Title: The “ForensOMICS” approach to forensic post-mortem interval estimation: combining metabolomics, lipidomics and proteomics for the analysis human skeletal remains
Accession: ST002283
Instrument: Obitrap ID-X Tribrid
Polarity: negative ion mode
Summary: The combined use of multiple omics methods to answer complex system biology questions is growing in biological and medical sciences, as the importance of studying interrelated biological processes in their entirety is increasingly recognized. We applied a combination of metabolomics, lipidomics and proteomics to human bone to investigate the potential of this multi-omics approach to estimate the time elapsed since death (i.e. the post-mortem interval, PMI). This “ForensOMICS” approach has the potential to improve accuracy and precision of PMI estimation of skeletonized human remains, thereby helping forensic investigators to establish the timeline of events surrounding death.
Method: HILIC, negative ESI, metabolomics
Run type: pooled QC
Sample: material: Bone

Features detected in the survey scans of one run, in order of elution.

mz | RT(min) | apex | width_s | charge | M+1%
602.443 | 2.63 | 4.4e4 | 3 | - | -
763.574 | 2.64 | 2.5e5 | 15 | - | -
608.458 | 2.64 | 2.1e5 | 11 | - | -
578.379 | 2.64 | 2.0e5 | 4 | 1 | 37
805.620 | 2.64 | 1.9e5 | 18 | - | -
511.308 | 2.64 | 1.8e5 | 5 | 1 | 43
422.362 | 2.64 | 1.5e5 | 7 | - | -
527.287 | 2.64 | 1.5e5 | 13 | - | -
424.274 | 2.64 | 1.4e5 | 4 | - | -
711.501 | 2.64 | 1.4e5 | 11 | 1 | 44
627.445 | 2.64 | 1.2e5 | 4 | - | -
795.614 | 2.64 | 1.2e5 | 5 | 1 | 67
425.362 | 2.64 | 1.1e5 | 9 | - | -
570.337 | 2.64 | 1.1e5 | 13 | - | -
455.248 | 2.64 | 1.0e5 | 9 | - | -
562.357 | 2.64 | 9.8e4 | 5 | 1 | 38
771.614 | 2.64 | 9.3e4 | 7 | 1 | 64
535.339 | 2.64 | 9.1e4 | 5 | - | -
833.575 | 2.64 | 8.8e4 | 9 | - | -
877.660 | 2.64 | 6.5e4 | 17 | - | -
479.119 | 2.64 | 5.9e4 | 4 | - | -
512.175 | 2.64 | 5.9e4 | 16 | - | -
519.368 | 2.64 | 5.6e4 | 9 | - | -
471.157 | 2.64 | 5.6e4 | 8 | - | -
687.154 | 2.64 | 5.6e4 | 6 | - | -
404.328 | 2.64 | 5.0e4 | 3 | - | -
611.414 | 2.64 | 4.9e4 | 6 | - | -
417.133 | 2.64 | 4.8e4 | 4 | - | -
384.873 | 2.64 | 4.5e4 | 5 | - | -
439.282 | 2.65 | 1.2e5 | 14 | - | -
352.188 | 2.65 | 1.1e5 | 4 | - | -
362.245 | 2.65 | 1.1e5 | 5 | - | -
379.320 | 2.65 | 9.5e4 | 8 | - | -
416.300 | 2.65 | 6.8e4 | 4 | - | -
857.651 | 2.65 | 5.8e4 | 5 | 1 | 74
439.377 | 2.65 | 5.7e4 | 10 | - | -
793.571 | 2.65 | 5.2e4 | 10 | - | -
564.460 | 2.65 | 5.1e4 | 7 | - | -
817.582 | 2.65 | 4.9e4 | 4 | - | -
580.360 | 2.65 | 4.8e4 | 8 | - | -
573.108 | 2.65 | 4.5e4 | 5 | - | -
643.372 | 2.65 | 4.5e4 | 6 | - | -
508.347 | 2.66 | 2.2e5 | 9 | - | -
593.365 | 2.66 | 1.2e5 | 6 | 1 | 46
386.289 | 2.66 | 1.1e5 | 5 | - | -
389.158 | 2.66 | 1.0e5 | 4 | - | -
351.185 | 2.66 | 1.0e5 | 5 | - | -
387.161 | 2.66 | 9.3e4 | 4 | - | -
620.352 | 2.66 | 7.6e4 | 7 | - | -
426.270 | 2.66 | 7.4e4 | 5 | - | -
571.109 | 2.66 | 6.3e4 | 5 | - | -
606.322 | 2.66 | 5.0e4 | 22 | - | -
484.329 | 2.66 | 4.9e4 | 7 | - | -
561.354 | 2.67 | 2.0e5 | 4 | - | -
471.331 | 2.67 | 1.5e5 | 4 | - | -
531.328 | 2.67 | 1.3e5 | 5 | - | -
552.461 | 2.67 | 1.3e5 | 4 | - | -
503.375 | 2.67 | 9.5e4 | 5 | - | -
648.392 | 2.67 | 8.0e4 | 4 | - | -
451.292 | 2.67 | 7.6e4 | 4 | - | -
485.289 | 2.67 | 7.1e4 | 3 | - | -
699.461 | 2.67 | 6.8e4 | 11 | - | -
715.452 | 2.67 | 6.5e4 | 4 | - | -
526.865 | 2.67 | 5.9e4 | 16 | - | -
467.372 | 2.67 | 5.8e4 | 10 | - | -
600.410 | 2.67 | 4.9e4 | 3 | - | -
650.367 | 2.67 | 4.9e4 | 10 | - | -
791.556 | 2.67 | 4.9e4 | 4 | - | -
573.391 | 2.67 | 4.6e4 | 5 | - | -
811.553 | 2.67 | 4.6e4 | 5 | - | -
588.373 | 2.68 | 1.2e5 | 5 | 1 | 52
653.460 | 2.68 | 9.1e4 | 7 | - | -
477.122 | 2.68 | 8.3e4 | 5 | - | -
395.264 | 2.68 | 6.8e4 | 19 | - | -
807.582 | 2.68 | 5.6e4 | 6 | - | -
594.508 | 2.68 | 5.4e4 | 5 | - | -
633.341 | 2.68 | 5.1e4 | 11 | - | -
382.294 | 2.68 | 4.4e4 | 4 | - | -
509.350 | 2.69 | 9.1e4 | 9 | 1 | 40
675.388 | 2.69 | 7.3e4 | 11 | - | -
389.245 | 2.69 | 5.0e4 | 5 | - | -
442.892 | 2.69 | 4.4e4 | 8 | - | -
637.521 | 2.70 | 9.4e4 | 10 | 1 | 41
648.368 | 2.70 | 7.4e4 | 15 | - | -
645.414 | 2.71 | 5.3e4 | 7 | - | -
783.560 | 2.71 | 5.2e4 | 7 | - | -
641.461 | 2.72 | 1.9e5 | 5 | 1 | 48
367.156 | 2.72 | 8.1e4 | 5 | - | -
513.377 | 2.72 | 7.3e4 | 5 | 1 | 25
405.172 | 2.72 | 5.9e4 | 4 | - | -
798.124 | 2.72 | 5.0e4 | 5 | 1 | 79
495.313 | 2.73 | 2.5e5 | 5 | 1 | 26
416.282 | 2.73 | 9.3e4 | 10 | 1 | 37
824.142 | 2.73 | 8.9e4 | 5 | 1 | 54
627.143 | 2.73 | 7.2e4 | 5 | 1 | 55
369.083 | 2.73 | 5.2e4 | 43 | - | -
797.124 | 2.73 | 4.9e4 | 5 | - | -
392.255 | 2.74 | 5.7e4 | 7 | - | -
419.275 | 2.74 | 5.3e4 | 4 | - | -
402.284 | 2.75 | 1.3e5 | 7 | - | -
